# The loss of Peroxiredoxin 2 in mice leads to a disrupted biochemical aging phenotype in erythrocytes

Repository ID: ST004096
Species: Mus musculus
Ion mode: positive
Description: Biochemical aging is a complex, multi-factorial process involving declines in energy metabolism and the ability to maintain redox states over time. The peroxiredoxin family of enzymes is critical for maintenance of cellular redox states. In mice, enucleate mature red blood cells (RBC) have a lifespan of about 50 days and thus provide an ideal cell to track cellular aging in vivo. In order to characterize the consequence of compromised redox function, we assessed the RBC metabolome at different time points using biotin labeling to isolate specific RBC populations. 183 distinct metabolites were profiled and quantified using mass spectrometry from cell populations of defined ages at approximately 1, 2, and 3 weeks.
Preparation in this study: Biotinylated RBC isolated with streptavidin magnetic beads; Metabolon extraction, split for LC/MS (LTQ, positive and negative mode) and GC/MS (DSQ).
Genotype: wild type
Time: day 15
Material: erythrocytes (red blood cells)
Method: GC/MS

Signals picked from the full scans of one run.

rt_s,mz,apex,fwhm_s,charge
394,204.6,6.0e4,1,-
395,206.0,6.1e4,3,-
395,66.2,6.0e4,2,-
395,209.1,8.1e4,3,-
396,72.3,1.7e5,4,-
396,132.5,7.1e4,2,-
397,66.2,7.2e4,1,-
397,149.2,8.4e4,2,-
398,96.2,6.0e4,2,-
399,468.2,8.3e4,1,-
399,188.2,7.4e4,2,-
399,66.0,7.4e4,8,-
399,206.1,8.7e4,4,-
399,146.2,7.7e4,4,-
399,281.1,1.3e5,3,-
400,191.1,6.6e4,2,-
400,283.2,5.9e4,2,-
401,131.1,6.4e4,2,-
402,72.0,9.3e4,2,-
402,120.0,6.2e4,3,-
403,76.5,1.2e5,2,-
405,151.2,7.4e4,2,-
405,281.2,2.3e5,3,-
405,279.2,1.6e5,1,-
405,221.2,1.1e5,2,-
405,96.1,1.0e5,1,-
405,225.2,7.9e4,2,-
405,209.1,2.5e5,3,1
405,191.1,1.2e5,3,-
405,211.1,1.0e5,2,-
405,410.3,9.7e4,2,-
405,59.1,8.9e4,3,-
405,149.1,8.7e4,4,-
405,229.2,6.3e4,1,-
405,117.1,1.1e5,2,-
405,185.8,7.2e4,3,-
405,132.8,6.1e4,2,-
406,69.1,1.1e5,8,-
406,280.6,7.9e4,1,-
406,131.0,7.5e4,3,-
